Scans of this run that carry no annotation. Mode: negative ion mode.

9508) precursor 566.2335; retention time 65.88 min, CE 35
178.8603 -> 14
210.0067 -> 11
216.8093 -> 8
254.0860 -> 64
272.0753 -> 100
290.1686 -> 5
308.0873 -> 55
420.0295 -> 15
437.3427 -> 17
470.0807 -> 6
486.5390 -> 4
504.8480 -> 4
522.2818 -> 9
548.2294 -> 63

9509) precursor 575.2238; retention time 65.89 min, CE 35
401.3281 -> 100
413.3755 -> 13
431.4105 -> 7
440.1871 -> 5
457.2657 -> 30
477.3701 -> 9
511.3047 -> 14
513.5487 -> 5
529.3202 -> 13
531.3250 -> 8
532.2096 -> 8
539.1039 -> 6
543.3673 -> 9
557.0484 -> 17

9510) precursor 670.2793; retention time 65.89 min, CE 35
253.9514 -> 7
272.1027 -> 7
290.1299 -> 8
308.1593 -> 100
315.2353 -> 18
580.0449 -> 2
624.1988 -> 3
626.6923 -> 2
638.3041 -> 40
651.8344 -> 2
652.5590 -> 2

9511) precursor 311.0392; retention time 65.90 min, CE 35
229.0752 -> 100

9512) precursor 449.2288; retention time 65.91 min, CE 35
134.0779 -> 16
160.0031 -> 61
161.0608 -> 20
201.0494 -> 12
245.1339 -> 98
246.0544 -> 100
261.3075 -> 12
321.1956 -> 32
322.1414 -> 45
356.3546 -> 13
373.2987 -> 16
388.4162 -> 19
418.3544 -> 21
432.3874 -> 16

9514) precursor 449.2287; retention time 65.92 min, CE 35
134.0188 -> 23
159.9553 -> 39
202.1691 -> 9
245.1845 -> 100
270.1668 -> 8
277.1277 -> 7
280.2990 -> 7
321.2372 -> 42
355.2479 -> 9
372.3630 -> 11
373.3271 -> 9
387.3672 -> 14
417.1654 -> 9
431.1859 -> 9

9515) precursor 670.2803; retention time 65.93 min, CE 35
254.0667 -> 8
272.2220 -> 7
290.1128 -> 6
308.1425 -> 100
315.1591 -> 13
509.2375 -> 2
562.2744 -> 3
620.4455 -> 3
637.6246 -> 3
638.2458 -> 33
652.2292 -> 2

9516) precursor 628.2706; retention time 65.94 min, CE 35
254.1587 -> 5
272.1311 -> 20
291.3257 -> 2
354.2667 -> 2
355.3105 -> 100
610.2912 -> 11

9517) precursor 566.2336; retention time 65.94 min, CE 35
179.1401 -> 17
210.1342 -> 6
254.0167 -> 52
272.1854 -> 100
290.2274 -> 7
306.3688 -> 6
308.1490 -> 99
434.3821 -> 9
469.1556 -> 22
470.4244 -> 9
494.2842 -> 10
530.3943 -> 6
539.0239 -> 5
548.3820 -> 68

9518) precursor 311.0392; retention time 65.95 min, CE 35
229.0870 -> 100

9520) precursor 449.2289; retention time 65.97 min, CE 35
134.0380 -> 19
160.0236 -> 42
202.1201 -> 7
245.0853 -> 100
270.1470 -> 8
280.2262 -> 8
290.2903 -> 7
303.2228 -> 5
321.1043 -> 43
355.3802 -> 11
372.3164 -> 13
373.4020 -> 8
387.3693 -> 16
417.3425 -> 7

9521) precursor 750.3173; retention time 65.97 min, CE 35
237.9775 -> 5
256.2259 -> 15
307.2803 -> 2
325.1763 -> 9
436.2363 -> 8
446.3331 -> 3
454.1897 -> 24
472.2369 -> 21
490.2574 -> 75
508.2817 -> 100
703.8393 -> 3
706.4032 -> 29
714.5480 -> 2
732.3470 -> 12

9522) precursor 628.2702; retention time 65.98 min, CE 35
254.0620 -> 5
272.1147 -> 24
355.2346 -> 100
609.4521 -> 3
610.3530 -> 16

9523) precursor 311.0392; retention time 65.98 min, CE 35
229.1062 -> 100

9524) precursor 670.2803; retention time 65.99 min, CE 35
254.1534 -> 11
255.1181 -> 3
272.1827 -> 3
273.1299 -> 3
290.0395 -> 7
308.0888 -> 100
309.1635 -> 43
315.1663 -> 4
316.2108 -> 10
621.3625 -> 3
638.5737 -> 19
639.4388 -> 49
653.4230 -> 3

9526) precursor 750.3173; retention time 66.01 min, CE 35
238.1371 -> 5
256.0874 -> 13
307.0783 -> 3
325.1852 -> 6
436.1652 -> 9
454.3127 -> 20
472.2474 -> 18
490.2454 -> 71
508.2376 -> 100
670.3842 -> 3
705.8238 -> 3
706.5217 -> 23
714.3382 -> 2
732.2397 -> 12

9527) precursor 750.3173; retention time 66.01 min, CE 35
256.1265 -> 25
437.2322 -> 7
454.2250 -> 21
455.2647 -> 14
472.1811 -> 20
473.2067 -> 13
490.2246 -> 81
491.2249 -> 64
508.2553 -> 100
509.3018 -> 80
706.7794 -> 18
707.5312 -> 40
732.4720 -> 8
733.4169 -> 15

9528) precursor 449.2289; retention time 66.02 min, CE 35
134.0412 -> 19
159.9357 -> 45
201.1478 -> 8
202.1230 -> 12
245.0996 -> 100
270.2906 -> 12
277.0703 -> 8
321.1634 -> 51
355.3938 -> 9
372.3410 -> 10
373.3408 -> 15
387.2931 -> 16
417.2974 -> 10
431.2732 -> 9

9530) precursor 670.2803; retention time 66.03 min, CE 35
254.2209 -> 9
273.1354 -> 8
290.1288 -> 6
291.1081 -> 4
308.0878 -> 100
309.1737 -> 66
315.2946 -> 7
316.3312 -> 16
322.1548 -> 4
607.3008 -> 4
621.3817 -> 7
638.1911 -> 10
639.3055 -> 66
653.1173 -> 6

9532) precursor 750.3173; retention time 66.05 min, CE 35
238.0354 -> 7
256.0628 -> 11
307.2159 -> 2
325.2054 -> 5
436.2945 -> 9
446.3279 -> 3
454.2034 -> 18
471.6669 -> 2
472.3334 -> 11
490.1544 -> 63
508.1853 -> 100
670.3745 -> 2
706.3633 -> 22
732.4124 -> 8

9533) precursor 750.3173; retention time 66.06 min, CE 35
256.0562 -> 19
436.1655 -> 9
454.2158 -> 22
455.2836 -> 14
472.2255 -> 15
473.2902 -> 15
490.1910 -> 100
491.3174 -> 55
508.2196 -> 93
509.2410 -> 74
706.3663 -> 12
707.4670 -> 39
732.6240 -> 10
733.5380 -> 13

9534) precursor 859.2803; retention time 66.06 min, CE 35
727.2591 -> 100

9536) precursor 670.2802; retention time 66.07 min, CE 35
254.1951 -> 7
255.0883 -> 3
272.2116 -> 7
273.1686 -> 4
290.0219 -> 4
308.2017 -> 100
309.1511 -> 39
315.2031 -> 6
316.1904 -> 14
621.4705 -> 6
625.2726 -> 3
638.3965 -> 10
639.3671 -> 49
653.0132 -> 8

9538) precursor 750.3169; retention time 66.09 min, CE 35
256.1669 -> 20
257.1260 -> 8
436.1816 -> 9
437.2672 -> 14
454.2529 -> 23
455.2390 -> 24
472.1416 -> 17
473.2058 -> 18
490.2111 -> 72
491.3284 -> 79
508.2198 -> 80
509.3066 -> 100
707.4590 -> 44
733.4393 -> 27

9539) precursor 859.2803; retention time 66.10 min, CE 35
727.2455 -> 100

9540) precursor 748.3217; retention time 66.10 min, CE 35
238.1786 -> 5
256.2435 -> 14
307.2379 -> 3
325.2454 -> 5
436.2667 -> 9
454.2246 -> 24
470.1816 -> 13
472.2916 -> 3
488.3279 -> 85
506.2468 -> 100
540.1775 -> 3
670.3923 -> 4
704.3935 -> 27
730.4462 -> 15

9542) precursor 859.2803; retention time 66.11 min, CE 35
727.2820 -> 100
728.3268 -> 25

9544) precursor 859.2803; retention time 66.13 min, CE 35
727.2778 -> 100

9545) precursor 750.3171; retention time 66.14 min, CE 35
256.1305 -> 23
257.1826 -> 12
455.2308 -> 23
456.2886 -> 18
473.1456 -> 22
474.2404 -> 15
490.2197 -> 52
491.2097 -> 83
492.2790 -> 62
508.1706 -> 39
509.2719 -> 100
510.3560 -> 79
708.3774 -> 44
734.4715 -> 23

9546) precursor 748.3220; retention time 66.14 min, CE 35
238.1692 -> 5
256.2112 -> 14
307.3281 -> 4
325.0848 -> 6
436.2964 -> 7
454.3349 -> 26
470.2917 -> 13
488.3162 -> 73
506.2252 -> 100
652.4024 -> 3
686.2650 -> 3
704.4577 -> 28
714.4149 -> 3
730.2726 -> 14

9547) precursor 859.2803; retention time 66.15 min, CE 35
727.2773 -> 100
728.2902 -> 24

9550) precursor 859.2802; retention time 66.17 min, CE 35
727.2881 -> 100
728.3188 -> 26

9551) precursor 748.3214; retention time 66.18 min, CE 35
238.1586 -> 6
256.1165 -> 15
325.2491 -> 5
359.2958 -> 4
436.2275 -> 9
444.1700 -> 5
454.2004 -> 28
470.3737 -> 20
488.2968 -> 97
506.3101 -> 100
670.3615 -> 5
704.4462 -> 27
714.3820 -> 5
730.3582 -> 12

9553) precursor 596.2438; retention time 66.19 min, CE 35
179.0515 -> 14
254.2189 -> 35
272.0992 -> 96
323.3101 -> 64
415.3828 -> 17
416.3856 -> 21
466.5561 -> 7
467.3517 -> 9
520.2215 -> 100
533.1307 -> 11
546.2500 -> 34
552.1642 -> 73
564.1126 -> 51
578.2546 -> 82

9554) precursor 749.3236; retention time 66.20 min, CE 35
238.2149 -> 8
256.2339 -> 13
436.2942 -> 9
454.2772 -> 30
470.2894 -> 16
488.1727 -> 97
489.2589 -> 20
506.2410 -> 100
507.2085 -> 9
595.5032 -> 8
704.4481 -> 29
705.3975 -> 15
730.2378 -> 13
731.3420 -> 16

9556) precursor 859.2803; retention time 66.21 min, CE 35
727.4870 -> 29
728.2838 -> 100
729.3720 -> 39

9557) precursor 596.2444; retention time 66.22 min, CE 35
254.1872 -> 40
272.1481 -> 82
308.2085 -> 13
323.2211 -> 94
405.4044 -> 11
416.3164 -> 31
520.3613 -> 98
533.2567 -> 18
546.3928 -> 23
552.2560 -> 85
564.1520 -> 51
575.6715 -> 10
576.6075 -> 10
578.2380 -> 100

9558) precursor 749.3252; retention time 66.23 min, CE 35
238.1327 -> 8
256.2175 -> 7
436.2651 -> 12
454.2654 -> 24
470.1526 -> 19
488.3329 -> 67
489.2858 -> 24
506.3048 -> 100
507.2850 -> 28
703.8024 -> 22
704.5078 -> 10
705.2906 -> 20
730.4139 -> 12
731.2370 -> 10

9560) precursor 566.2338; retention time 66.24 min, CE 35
210.0145 -> 9
254.2587 -> 26
272.1142 -> 8
306.1490 -> 12
308.0917 -> 100
344.3058 -> 9
424.6859 -> 7
470.4913 -> 22
486.2956 -> 15
519.9256 -> 9
522.3182 -> 23
530.3326 -> 9
546.1519 -> 8
548.2589 -> 51

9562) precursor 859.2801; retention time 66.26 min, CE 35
727.4135 -> 22
728.3146 -> 100
729.3397 -> 41

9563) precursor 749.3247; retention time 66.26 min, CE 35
256.1656 -> 15
307.9875 -> 10
325.1382 -> 10
454.3110 -> 16
470.2551 -> 16
488.2304 -> 97
489.3434 -> 29
506.2669 -> 100
507.4191 -> 16
703.4487 -> 10
704.4677 -> 22
705.4435 -> 23
730.3212 -> 13
731.1906 -> 14

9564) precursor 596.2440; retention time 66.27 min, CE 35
254.0439 -> 51
272.1995 -> 100
323.2145 -> 87
415.7286 -> 9
416.4449 -> 7
467.4276 -> 9
510.7889 -> 6
520.2322 -> 49
533.3256 -> 6
545.9164 -> 21
552.2897 -> 34
564.2591 -> 12
578.2512 -> 61
579.4264 -> 6

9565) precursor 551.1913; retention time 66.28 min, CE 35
192.9931 -> 51
207.0926 -> 4
355.1976 -> 4
409.2462 -> 18
419.2126 -> 4
421.2949 -> 5
459.3817 -> 10
471.1588 -> 10
481.5510 -> 3
503.2559 -> 100
507.1832 -> 5
515.4050 -> 3
533.2199 -> 36
543.0283 -> 4

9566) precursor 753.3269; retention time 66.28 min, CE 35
346.1059 -> 17
423.3380 -> 14
454.3272 -> 12
456.2930 -> 14
473.4525 -> 17
491.3911 -> 33
492.3973 -> 36
493.3151 -> 26
509.1608 -> 43
510.2480 -> 100
511.2372 -> 53
537.3687 -> 12
709.4886 -> 40
735.3812 -> 21

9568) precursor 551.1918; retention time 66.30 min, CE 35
179.0256 -> 4
193.0452 -> 35
195.1270 -> 6
297.2524 -> 4
327.0116 -> 4
355.3524 -> 6
409.2650 -> 14
419.3785 -> 5
459.4590 -> 7
477.5559 -> 4
503.2322 -> 100
507.1879 -> 8
532.5499 -> 4
533.2189 -> 40

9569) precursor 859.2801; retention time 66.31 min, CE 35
727.4007 -> 20
728.2800 -> 100
729.3313 -> 31

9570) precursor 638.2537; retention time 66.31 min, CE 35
465.1977 -> 5
466.4977 -> 2
508.4472 -> 3
526.2983 -> 10
544.4489 -> 2
562.3039 -> 29
588.2800 -> 6
594.4497 -> 2
606.2581 -> 100
620.4373 -> 6

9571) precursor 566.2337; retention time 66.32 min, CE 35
252.9833 -> 67
272.0841 -> 24
307.1191 -> 25
308.1176 -> 52
309.0906 -> 34
324.0456 -> 23
481.2966 -> 22
486.7970 -> 32
487.4752 -> 47
509.1031 -> 21
521.4017 -> 66
523.4154 -> 100
531.1585 -> 30
549.1154 -> 92

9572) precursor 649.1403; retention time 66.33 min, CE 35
316.3644 -> 3
345.1680 -> 4
376.1655 -> 8
391.3839 -> 3
488.1786 -> 5
551.5146 -> 3
556.5524 -> 3
557.6505 -> 3
580.6877 -> 3
602.9977 -> 13
605.2612 -> 100
627.0969 -> 9
631.2283 -> 20
631.9636 -> 3

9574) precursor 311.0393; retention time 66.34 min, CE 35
229.0941 -> 100

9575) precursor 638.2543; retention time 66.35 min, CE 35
465.4318 -> 3
526.3187 -> 7
562.3558 -> 27
588.3194 -> 9
594.3271 -> 3
606.2465 -> 100
620.3234 -> 4

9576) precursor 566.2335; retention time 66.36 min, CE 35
179.0959 -> 23
253.1797 -> 30
272.9191 -> 36
306.2413 -> 26
308.1482 -> 94
309.1074 -> 72
325.2766 -> 24
381.1010 -> 30
471.5091 -> 47
487.2545 -> 64
522.6266 -> 37
523.4565 -> 100
531.9846 -> 33
549.3165 -> 40

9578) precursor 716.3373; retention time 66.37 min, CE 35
210.1602 -> 5
254.1280 -> 40
272.1369 -> 80
290.0374 -> 30
307.3753 -> 6
308.1055 -> 95
385.1985 -> 5
398.9664 -> 6
443.4416 -> 100
458.1633 -> 6
514.3704 -> 4
630.7339 -> 7
685.9442 -> 10
698.2759 -> 35

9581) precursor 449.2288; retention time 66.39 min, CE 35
134.0280 -> 22
159.9396 -> 52
161.8582 -> 8
202.1378 -> 13
228.2004 -> 9
245.0794 -> 100
246.1335 -> 8
270.3284 -> 13
280.2820 -> 9
290.2650 -> 8
321.2037 -> 38
355.3294 -> 11
372.3108 -> 16
373.2331 -> 12

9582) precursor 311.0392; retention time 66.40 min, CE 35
229.0849 -> 100

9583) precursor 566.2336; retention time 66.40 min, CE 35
253.1599 -> 48
306.2085 -> 23
307.1453 -> 13
308.1261 -> 28
309.1390 -> 22
436.6705 -> 16
481.5131 -> 29
487.5051 -> 47
513.2134 -> 13
520.9120 -> 12
523.2542 -> 100
544.6960 -> 17
548.8414 -> 25
549.5833 -> 25

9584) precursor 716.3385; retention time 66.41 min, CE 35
254.1363 -> 28
272.1842 -> 71
290.2094 -> 16
308.2155 -> 100
443.3801 -> 74
485.1750 -> 4
560.0803 -> 6
574.5889 -> 4
670.0921 -> 6
674.9737 -> 3
686.5156 -> 14
695.5645 -> 3
696.1812 -> 5
698.2913 -> 22

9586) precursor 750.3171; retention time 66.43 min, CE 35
238.1211 -> 6
256.1179 -> 14
307.0652 -> 3
325.2034 -> 3
436.2901 -> 9
446.2204 -> 3
454.3208 -> 23
472.2332 -> 19
490.2311 -> 67
508.3202 -> 100
670.3804 -> 4
696.3654 -> 3
706.4826 -> 17
732.4438 -> 9

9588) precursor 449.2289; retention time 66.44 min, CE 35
133.9286 -> 32
160.0507 -> 65
202.0188 -> 18
228.1619 -> 11
245.1255 -> 100
270.1663 -> 14
288.0815 -> 16
321.2025 -> 34
355.3930 -> 19
371.2431 -> 13
372.3338 -> 19
373.3545 -> 15
387.3399 -> 19
431.0313 -> 11

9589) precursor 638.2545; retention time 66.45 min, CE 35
341.1917 -> 3
461.3691 -> 3
509.2824 -> 2
527.3526 -> 4
562.3242 -> 8
563.3802 -> 28
588.5256 -> 3
589.4097 -> 9
595.4085 -> 4
606.4020 -> 36
607.2789 -> 100
621.3810 -> 3

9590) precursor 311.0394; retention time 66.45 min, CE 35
229.1019 -> 100

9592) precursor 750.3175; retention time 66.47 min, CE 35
238.1311 -> 4
256.1772 -> 16
325.2020 -> 5
344.1494 -> 3
410.3619 -> 3
436.2864 -> 7
446.2045 -> 3
454.2150 -> 15
472.1619 -> 12
490.2195 -> 71
508.3347 -> 100
688.3719 -> 3
706.4567 -> 24
732.3189 -> 18

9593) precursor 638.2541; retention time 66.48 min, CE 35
341.2819 -> 3
367.1127 -> 2
461.2949 -> 2
526.2672 -> 3
527.4113 -> 7
562.4982 -> 16
563.4131 -> 28
589.3959 -> 12
595.3538 -> 4
606.3240 -> 40
607.2584 -> 100
620.3696 -> 3
621.3729 -> 4

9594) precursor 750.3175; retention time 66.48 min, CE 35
256.2855 -> 23
437.3151 -> 8
454.2229 -> 22
455.3336 -> 15
472.2597 -> 17
473.2772 -> 11
490.3422 -> 61
491.2375 -> 60
508.1907 -> 79
509.2107 -> 100
655.5511 -> 6
671.3840 -> 10
707.2728 -> 26
733.3649 -> 20

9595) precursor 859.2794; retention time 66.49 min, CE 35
727.2731 -> 100
840.9113 -> 2
841.6975 -> 2

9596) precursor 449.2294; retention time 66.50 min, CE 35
133.9767 -> 32
159.9070 -> 70
161.9878 -> 13
202.2314 -> 19
245.2120 -> 100
270.1897 -> 16
277.2077 -> 13
290.1408 -> 18
321.2449 -> 35
355.2924 -> 21
372.3794 -> 25
387.3904 -> 17
405.3288 -> 19
431.1856 -> 35

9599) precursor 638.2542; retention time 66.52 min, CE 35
527.4305 -> 7
562.3083 -> 8
563.4373 -> 28
589.4232 -> 7
595.3436 -> 5
606.3145 -> 35
607.2670 -> 100
621.3290 -> 6

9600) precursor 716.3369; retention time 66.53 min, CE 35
254.0413 -> 35
272.0858 -> 97
290.1166 -> 18
306.2519 -> 9
308.0533 -> 100
438.3662 -> 13
443.3451 -> 74
561.2254 -> 6
586.6685 -> 6
654.4999 -> 7
670.0232 -> 7
685.7380 -> 6
686.5816 -> 25
698.3413 -> 50

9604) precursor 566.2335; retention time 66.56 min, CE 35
178.8624 -> 9
254.0950 -> 16
270.2653 -> 15
271.9801 -> 16
288.0594 -> 10
290.0172 -> 7
306.0417 -> 100
308.1336 -> 89
323.9781 -> 22
442.2368 -> 10
470.3189 -> 14
486.1820 -> 18
522.3085 -> 44
548.2789 -> 24

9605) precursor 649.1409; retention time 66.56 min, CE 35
319.2072 -> 11
487.3680 -> 27
491.4141 -> 10
505.2728 -> 10
527.8947 -> 15
529.2156 -> 6
603.3157 -> 6
604.9194 -> 100
605.5632 -> 98
612.2767 -> 7
626.9473 -> 22
629.0923 -> 10
630.1388 -> 19
631.2935 -> 7

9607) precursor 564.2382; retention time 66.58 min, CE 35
269.1180 -> 96
270.1606 -> 100
272.3000 -> 9
290.3593 -> 6
406.3046 -> 5
431.3602 -> 18
432.4330 -> 27
433.3597 -> 7
436.2413 -> 7
486.3401 -> 6
492.6653 -> 8
520.2698 -> 24
528.1247 -> 12
546.3235 -> 10

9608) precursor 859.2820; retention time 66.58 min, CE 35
347.1431 -> 2
439.1176 -> 2
616.4172 -> 4
683.3806 -> 4
722.3582 -> 5
727.2226 -> 100
796.4265 -> 4
810.5588 -> 2
813.0121 -> 3
814.6343 -> 6

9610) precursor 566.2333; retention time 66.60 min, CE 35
216.8795 -> 9
254.0382 -> 20
268.9504 -> 7
306.1745 -> 85
308.1982 -> 100
324.0386 -> 54
468.4695 -> 21
470.3925 -> 25
486.4244 -> 16
522.2799 -> 36
528.2514 -> 8
547.4122 -> 10
548.2825 -> 20
549.1518 -> 8

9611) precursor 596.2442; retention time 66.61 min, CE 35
179.1238 -> 8
210.0622 -> 12
254.0847 -> 43
272.2106 -> 100
308.2967 -> 9
323.1351 -> 96
467.2097 -> 18
520.3573 -> 10
533.0405 -> 11
541.0504 -> 9
552.0903 -> 5
564.4158 -> 24
577.7314 -> 15
578.3444 -> 31

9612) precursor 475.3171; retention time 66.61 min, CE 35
270.0313 -> 15
355.2933 -> 20
375.1447 -> 14
387.2691 -> 17
403.4162 -> 22
407.2301 -> 25
411.3680 -> 14
429.2767 -> 100
430.7357 -> 17
431.3482 -> 34
456.8595 -> 39
457.7492 -> 86
461.2823 -> 26
466.1549 -> 28

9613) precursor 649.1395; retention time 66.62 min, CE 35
296.3450 -> 7
425.2072 -> 17
466.3190 -> 5
487.2739 -> 37
503.3931 -> 6
517.2830 -> 8
529.1215 -> 8
535.0252 -> 10
561.1046 -> 5
574.1900 -> 13
604.0656 -> 5
605.2643 -> 100
630.9147 -> 30
635.1322 -> 6

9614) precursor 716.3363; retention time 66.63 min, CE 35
254.0060 -> 44
255.0595 -> 12
272.1208 -> 71
290.1460 -> 39
308.1320 -> 98
309.2333 -> 33
438.3566 -> 19
443.3816 -> 100
444.4092 -> 79
531.2074 -> 13
670.8894 -> 10
673.5030 -> 10
698.5449 -> 11
699.4993 -> 19

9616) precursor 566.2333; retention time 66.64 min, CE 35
254.1970 -> 13
272.2321 -> 15
306.0593 -> 100
308.0897 -> 74
324.0844 -> 35
372.2788 -> 9
467.9103 -> 9
486.2849 -> 13
504.2902 -> 13
522.3506 -> 80
527.4431 -> 7
529.9028 -> 15
547.5281 -> 8
548.3288 -> 15

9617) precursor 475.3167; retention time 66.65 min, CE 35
327.1978 -> 10
330.2342 -> 8
339.2570 -> 31
369.3211 -> 23
379.0490 -> 25
391.4251 -> 15
399.1727 -> 8
407.1818 -> 11
413.1558 -> 10
429.3111 -> 100
430.4616 -> 15
431.3196 -> 34
457.4122 -> 95
461.2271 -> 10

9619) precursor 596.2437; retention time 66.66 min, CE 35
179.0783 -> 9
254.0811 -> 13
272.0490 -> 100
323.3038 -> 99
415.2996 -> 5
482.2617 -> 8
503.4051 -> 6
551.4616 -> 7
552.5014 -> 9
554.4769 -> 8
560.2924 -> 6
564.3718 -> 15
576.8868 -> 8
578.2340 -> 42

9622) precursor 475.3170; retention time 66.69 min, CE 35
181.1886 -> 17
275.0262 -> 24
387.3546 -> 47
413.3921 -> 19
429.2597 -> 100
430.9567 -> 94
433.0881 -> 27
439.2509 -> 17
440.1668 -> 17
444.4938 -> 34
457.0804 -> 50
458.0443 -> 46
460.7367 -> 47
473.0647 -> 26

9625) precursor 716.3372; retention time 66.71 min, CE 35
253.9964 -> 27
255.1389 -> 15
272.2265 -> 60
290.0935 -> 25
308.1931 -> 100
309.1810 -> 21
439.2531 -> 10
443.5057 -> 81
444.4236 -> 41
587.4879 -> 10
670.7322 -> 16
679.0347 -> 9
687.4106 -> 27
699.3162 -> 42

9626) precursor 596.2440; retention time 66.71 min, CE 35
242.0810 -> 13
253.9604 -> 40
272.2191 -> 99
308.2332 -> 22
323.0865 -> 100
323.7321 -> 14
518.2504 -> 11
534.4243 -> 26
536.4050 -> 11
552.3747 -> 35
563.6807 -> 16
564.4781 -> 23
575.5625 -> 18
578.1074 -> 53

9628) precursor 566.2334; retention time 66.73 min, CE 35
288.9882 -> 12
306.1200 -> 100
307.2267 -> 32
308.1360 -> 57
309.3044 -> 37
325.2048 -> 39
417.7328 -> 10
471.3120 -> 22
481.4564 -> 11
519.8643 -> 11
521.2855 -> 47
523.3589 -> 82
531.1926 -> 15
549.3401 -> 29

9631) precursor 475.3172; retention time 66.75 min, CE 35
304.1015 -> 21
359.7963 -> 25
388.2258 -> 34
407.8743 -> 28
412.3705 -> 17
415.2137 -> 24
429.4249 -> 45
430.2098 -> 77
432.2302 -> 39
432.9670 -> 66
438.3657 -> 27
440.2300 -> 27
457.8855 -> 100
458.9955 -> 78

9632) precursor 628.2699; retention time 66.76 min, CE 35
179.1565 -> 3
254.1189 -> 6
272.2484 -> 34
337.3253 -> 3
355.2165 -> 100
399.4709 -> 2
482.5408 -> 2
502.1487 -> 2
556.3921 -> 3
584.1027 -> 4
598.2591 -> 4
609.3630 -> 5
610.3849 -> 19
619.1179 -> 4

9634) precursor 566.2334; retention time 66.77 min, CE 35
255.1062 -> 48
306.1276 -> 100
306.9393 -> 99
308.1404 -> 60
309.0956 -> 88
324.9567 -> 27
471.3759 -> 78
481.1682 -> 51
507.6883 -> 27
521.1306 -> 29
523.4736 -> 99
539.2876 -> 28
544.8308 -> 28
549.2405 -> 79

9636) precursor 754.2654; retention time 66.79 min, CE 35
276.1528 -> 45
319.9703 -> 21
424.1743 -> 9
495.7548 -> 8
552.5486 -> 14
592.3062 -> 13
617.0623 -> 6
636.1780 -> 17
692.2850 -> 24
710.0908 -> 81
710.7822 -> 6
722.5926 -> 9
736.1643 -> 100
737.2757 -> 10

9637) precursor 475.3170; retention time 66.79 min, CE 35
208.0536 -> 15
309.0587 -> 14
350.1323 -> 13
389.9683 -> 19
392.6853 -> 16
395.1119 -> 11
430.3995 -> 14
432.0694 -> 97
440.1802 -> 11
444.0544 -> 33
456.2629 -> 13
457.4424 -> 46
458.0702 -> 100
458.9383 -> 29

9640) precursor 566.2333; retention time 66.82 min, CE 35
252.1833 -> 19
306.1299 -> 98
307.2915 -> 54
308.2329 -> 100
309.2357 -> 59
323.9814 -> 61
325.0546 -> 44
333.7565 -> 20
470.0306 -> 26
481.8268 -> 21
483.6748 -> 19
520.7870 -> 19
523.3008 -> 86
549.5519 -> 32

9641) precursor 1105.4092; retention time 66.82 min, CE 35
712.3252 -> 4
713.4302 -> 6
733.3701 -> 3
767.4938 -> 3
861.3485 -> 17
863.5748 -> 3
891.3429 -> 21
909.3446 -> 100
911.5598 -> 4
963.2701 -> 12
1039.3011 -> 4
1057.3582 -> 21
1069.6364 -> 3
1087.3153 -> 33

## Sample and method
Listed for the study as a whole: Petroselinum crispum, blank sample
Acquired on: LTQ-FT (Thermo Fisher Scientific)
Sample: organism: Petroselinum crispum; cultivar: Paramount; treatment: cultivation shelf grown, 34S labeled
Title: LC-MS analysis of parsley
